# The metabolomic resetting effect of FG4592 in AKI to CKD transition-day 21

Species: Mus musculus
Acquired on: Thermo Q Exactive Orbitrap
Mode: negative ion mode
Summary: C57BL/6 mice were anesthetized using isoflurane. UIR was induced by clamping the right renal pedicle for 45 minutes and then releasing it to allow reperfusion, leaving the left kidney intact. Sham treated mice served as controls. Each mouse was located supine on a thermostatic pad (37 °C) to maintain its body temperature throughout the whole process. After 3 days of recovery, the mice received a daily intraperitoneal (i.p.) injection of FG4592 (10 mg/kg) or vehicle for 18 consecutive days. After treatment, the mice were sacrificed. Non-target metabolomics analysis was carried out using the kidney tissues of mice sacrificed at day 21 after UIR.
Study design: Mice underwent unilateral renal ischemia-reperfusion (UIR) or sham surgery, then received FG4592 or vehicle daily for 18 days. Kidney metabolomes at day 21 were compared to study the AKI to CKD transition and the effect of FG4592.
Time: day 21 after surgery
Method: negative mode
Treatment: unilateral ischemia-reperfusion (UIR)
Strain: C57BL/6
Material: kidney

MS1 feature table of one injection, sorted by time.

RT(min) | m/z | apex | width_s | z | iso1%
9.37 | 112.984 | 7.0e5 | 11 | - | -
9.37 | 88.039 | 2.6e5 | 111 | - | -
9.38 | 408.167 | 2.0e5 | 3 | 1 | 26
9.38 | 246.117 | 7.9e4 | 4 | - | -
9.40 | 384.149 | 6.3e4 | 3 | - | -
9.40 | 315.040 | 3.5e4 | 6 | - | -
9.40 | 134.023 | 3.4e4 | 11 | - | -
9.41 | 569.334 | 2.7e5 | 8 | - | -
9.41 | 130.050 | 2.6e5 | 4 | 1 | 7
9.41 | 239.129 | 6.2e4 | 5 | - | -
9.41 | 354.857 | 5.3e4 | 3 | - | -
9.41 | 470.856 | 3.5e4 | 2 | - | -
9.42 | 381.876 | 9.3e4 | 4 | - | -
9.42 | 252.034 | 9.2e4 | 5 | - | -
9.42 | 226.144 | 6.6e4 | 5 | - | -
9.42 | 379.879 | 6.1e4 | 3 | - | -
9.42 | 383.873 | 6.0e4 | 4 | - | -
9.42 | 243.179 | 5.9e4 | 11 | - | -
9.42 | 356.854 | 4.4e4 | 4 | - | -
9.43 | 268.065 | 5.6e5 | 5 | 1 | 14
9.45 | 393.066 | 1.2e5 | 5 | - | -
9.45 | 242.176 | 4.2e5 | 11 | - | -
9.45 | 615.339 | 1.4e5 | 8 | 1 | 36
9.45 | 570.337 | 9.4e4 | 8 | - | -
9.46 | 130.050 | 2.7e5 | 5 | - | -
9.46 | 129.018 | 2.2e5 | 315 | - | -
9.48 | 136.998 | 2.5e5 | 66 | - | -
9.48 | 146.907 | 4.1e4 | 21 | - | -
9.48 | 360.149 | 4.1e4 | 4 | - | -
9.49 | 244.155 | 4.9e5 | 5 | 1 | 12
9.49 | 224.129 | 7.0e4 | 5 | - | -
9.49 | 270.171 | 4.3e4 | 5 | - | -
9.49 | 307.151 | 4.0e4 | 5 | - | -
9.50 | 117.018 | 3.3e5 | 14 | - | -
9.50 | 237.113 | 6.0e4 | 6 | - | -
9.50 | 166.043 | 3.8e4 | 66 | - | -
9.50 | 207.138 | 3.6e4 | 6 | - | -
9.51 | 226.994 | 7.2e4 | 6 | - | -
9.53 | 660.344 | 5.3e4 | 3 | - | -
9.53 | 112.984 | 6.8e5 | 5 | - | -
9.54 | 405.189 | 5.2e4 | 4 | - | -
9.55 | 150.888 | 8.5e4 | 39 | - | -
9.55 | 149.023 | 6.6e4 | 206 | - | -
9.55 | 599.263 | 5.8e4 | 4 | - | -
9.55 | 153.867 | 4.6e4 | 16 | - | -
9.55 | 169.833 | 4.5e4 | 4 | - | -
9.55 | 238.108 | 4.2e4 | 3 | - | -
9.55 | 167.836 | 4.2e4 | 5 | - | -
9.55 | 152.045 | 3.5e4 | 16 | - | -
9.56 | 134.046 | 5.0e5 | 3 | - | -
9.56 | 582.273 | 1.4e5 | 4 | 1 | 29
9.56 | 380.158 | 1.3e5 | 4 | 1 | 20
9.56 | 572.244 | 6.7e4 | 4 | - | -
9.56 | 650.261 | 4.2e4 | 4 | - | -
9.56 | 155.864 | 3.8e4 | 9 | - | -
9.56 | 321.044 | 3.6e4 | 5 | - | -
9.56 | 269.140 | 3.5e4 | 7 | - | -
9.57 | 144.065 | 2.5e5 | 2 | - | -
9.58 | 384.149 | 6.2e4 | 4 | - | -
9.58 | 241.073 | 7.3e5 | 3 | 1 | 12
9.58 | 236.096 | 2.5e5 | 4 | 1 | 14
9.59 | 136.998 | 2.2e5 | 5 | - | -
9.60 | 134.046 | 5.8e5 | 6 | - | -
9.60 | 88.039 | 2.4e5 | 8 | - | -
9.60 | 140.985 | 1.1e5 | 63 | - | -
9.60 | 230.986 | 1.1e5 | 6 | - | -
9.60 | 151.997 | 3.4e4 | 51 | - | -
9.61 | 116.070 | 7.9e5 | 7 | - | -
9.61 | 112.984 | 7.2e5 | 8 | - | -
9.61 | 144.065 | 2.5e5 | 21 | - | -
9.61 | 294.982 | 4.6e4 | 6 | - | -
9.62 | 369.228 | 3.4e5 | 10 | 1 | 25
9.63 | 432.224 | 7.3e4 | 12 | - | -
9.63 | 118.898 | 6.7e4 | 37 | - | -
9.63 | 405.205 | 3.8e4 | 8 | - | -
9.64 | 130.050 | 2.6e5 | 7 | - | -
9.64 | 177.902 | 1.1e5 | 39 | - | -
9.65 | 387.102 | 7.9e4 | 4 | 1 | 22
9.65 | 169.086 | 3.9e4 | 14 | - | -
9.65 | 273.883 | 3.6e4 | 42 | - | -
9.66 | 253.144 | 2.9e5 | 11 | - | -
9.66 | 117.018 | 3.0e5 | 9 | - | -
9.66 | 404.105 | 3.5e4 | 24 | - | -
9.68 | 134.046 | 5.5e5 | 5 | - | -
9.68 | 287.056 | 1.5e5 | 4 | 1 | 18
9.68 | 403.097 | 7.7e4 | 5 | - | -
9.70 | 275.096 | 2.7e5 | 5 | 1 | 14
9.71 | 254.148 | 4.8e4 | 11 | - | -
9.72 | 209.154 | 1.2e5 | 10 | - | -
9.72 | 112.984 | 6.9e5 | 2 | - | -
9.72 | 397.260 | 5.1e4 | 11 | 1 | 39
9.73 | 319.176 | 7.9e4 | 3 | - | -
9.73 | 308.950 | 4.6e4 | 3 | - | -
9.73 | 314.198 | 4.3e4 | 11 | - | -
9.73 | 163.039 | 1.5e5 | 6 | - | -
9.74 | 116.070 | 7.3e5 | 2 | - | -
9.74 | 135.970 | 3.0e5 | 108 | - | -
9.74 | 238.145 | 1.3e5 | 4 | - | -
9.74 | 136.039 | 1.2e5 | 414 | - | -
9.74 | 583.361 | 5.0e4 | 11 | 1 | 40
9.74 | 310.947 | 4.1e4 | 4 | - | -
9.74 | 267.160 | 3.8e4 | 22 | - | -
9.74 | 580.257 | 3.7e4 | 4 | - | -
9.75 | 152.885 | 3.6e4 | 34 | - | -
9.77 | 114.055 | 3.2e5 | 100 | - | -
9.77 | 130.050 | 2.5e5 | 8 | - | -
9.77 | 226.144 | 2.2e5 | 5 | 1 | 17
9.78 | 134.046 | 5.7e5 | 5 | - | -
9.78 | 213.149 | 7.4e4 | 17 | - | -
9.79 | 187.133 | 1.3e5 | 9 | - | -
9.81 | 268.947 | 1.3e5 | 4 | - | -
9.81 | 266.950 | 1.3e5 | 4 | - | -
9.81 | 304.924 | 6.3e4 | 3 | - | -
9.81 | 302.927 | 3.9e4 | 3 | - | -
9.82 | 149.034 | 3.9e5 | 4 | 1 | 13
9.82 | 329.946 | 7.6e4 | 3 | - | -
9.82 | 331.943 | 6.8e4 | 4 | - | -
9.82 | 270.945 | 4.9e4 | 3 | - | -
9.83 | 161.044 | 6.6e5 | 93 | - | -
9.83 | 329.191 | 1.7e5 | 4 | - | -
9.83 | 177.091 | 4.8e4 | 11 | - | -
9.83 | 232.924 | 4.0e4 | 25 | - | -
9.83 | 152.001 | 3.9e4 | 4 | - | -
9.84 | 117.018 | 3.0e5 | 5 | - | -
9.84 | 125.034 | 2.6e5 | 35 | - | -
9.84 | 166.017 | 3.5e4 | 11 | - | -
9.85 | 344.154 | 6.2e4 | 6 | - | -
9.86 | 364.181 | 3.5e4 | 3 | - | -
9.87 | 114.055 | 3.0e5 | 5 | - | -
9.87 | 400.999 | 7.1e4 | 37 | - | -
9.88 | 125.034 | 2.7e5 | 8 | - | -
9.88 | 498.290 | 2.4e5 | 4 | 1 | 34
9.88 | 428.018 | 6.1e4 | 39 | - | -
9.88 | 402.996 | 4.3e4 | 11 | - | -
9.89 | 223.028 | 8.2e4 | 4 | - | -
9.89 | 126.029 | 1.5e5 | 222 | - | -
9.89 | 309.930 | 4.0e4 | 8 | - | -
9.91 | 284.096 | 5.7e5 | 5 | 1 | 13
9.92 | 275.006 | 3.7e4 | 4 | - | -
9.92 | 325.202 | 3.6e4 | 33 | - | -
9.93 | 322.109 | 5.5e4 | 3 | - | -
9.93 | 284.908 | 4.2e4 | 9 | - | -
9.93 | 311.927 | 4.0e4 | 10 | - | -
9.94 | 130.050 | 2.6e5 | 6 | - | -
9.94 | 477.187 | 4.3e4 | 9 | - | -
9.95 | 327.015 | 4.8e4 | 30 | - | -
9.95 | 125.899 | 3.8e4 | 22 | - | -
9.96 | 329.234 | 1.9e5 | 9 | - | -
9.96 | 257.176 | 4.9e4 | 22 | - | -
9.97 | 476.183 | 1.4e5 | 11 | - | -
9.98 | 117.018 | 3.0e5 | 23 | - | -
9.98 | 330.237 | 4.0e4 | 9 | - | -
9.98 | 273.078 | 6.0e4 | 3 | - | -
9.98 | 212.057 | 4.6e4 | 19 | - | -
10.00 | 116.070 | 7.9e5 | 20 | - | -
10.00 | 88.039 | 2.6e5 | 31 | - | -
10.00 | 274.094 | 2.0e5 | 225 | - | -
10.00 | 319.176 | 7.6e4 | 4 | - | -
10.00 | 266.140 | 7.5e4 | 5 | - | -
10.00 | 211.133 | 3.6e4 | 9 | - | -
10.01 | 275.187 | 5.0e4 | 10 | - | -
10.02 | 343.177 | 7.9e4 | 4 | - | -
10.04 | 533.225 | 6.2e4 | 6 | - | -
10.04 | 199.133 | 5.4e4 | 21 | - | -
10.04 | 155.070 | 3.5e4 | 14 | - | -
10.05 | 112.984 | 7.8e5 | 26 | - | -
10.05 | 115.943 | 3.7e4 | 16 | - | -
10.05 | 438.171 | 6.0e4 | 3 | - | -
10.05 | 453.159 | 3.4e4 | 8 | - | -
10.07 | 474.148 | 3.1e5 | 4 | 1 | 22
10.07 | 501.167 | 2.2e5 | 3 | 1 | 30
10.07 | 213.055 | 1.0e5 | 4 | - | -
10.07 | 484.176 | 7.4e4 | 3 | - | -
10.07 | 255.160 | 4.2e4 | 9 | - | -
10.07 | 442.191 | 3.7e4 | 4 | - | -
10.08 | 416.230 | 2.6e5 | 8 | 1 | 28
10.08 | 207.069 | 8.4e4 | 5 | - | -
10.08 | 346.170 | 3.9e4 | 3 | - | -
10.08 | 384.276 | 3.7e4 | 7 | - | -
10.09 | 389.211 | 2.1e5 | 8 | 1 | 26
10.09 | 383.244 | 8.8e4 | 9 | 1 | 30
10.10 | 250.145 | 1.0e5 | 10 | - | -
10.10 | 412.180 | 9.9e4 | 5 | - | -
10.11 | 335.111 | 3.2e5 | 4 | 1 | 16
10.11 | 381.116 | 1.9e5 | 4 | - | -
10.11 | 371.087 | 1.4e5 | 4 | - | -
10.11 | 398.106 | 1.4e5 | 4 | - | -
10.11 | 373.084 | 5.7e4 | 4 | - | -
10.11 | 460.966 | 3.8e4 | 8 | - | -
10.12 | 226.144 | 6.9e4 | 4 | - | -
10.12 | 299.099 | 5.0e4 | 19 | - | -
10.12 | 393.229 | 4.7e4 | 9 | - | -
10.12 | 173.956 | 3.5e4 | 26 | - | -
10.13 | 134.046 | 5.9e5 | 9 | - | -
10.13 | 172.957 | 2.9e5 | 29 | - | -
10.13 | 177.996 | 4.5e4 | 3 | - | -
10.13 | 189.076 | 4.0e4 | 32 | - | -
10.14 | 114.055 | 3.7e5 | 20 | 1 | 6
10.14 | 355.249 | 1.0e5 | 7 | 1 | 29
10.14 | 218.963 | 5.6e4 | 15 | - | -
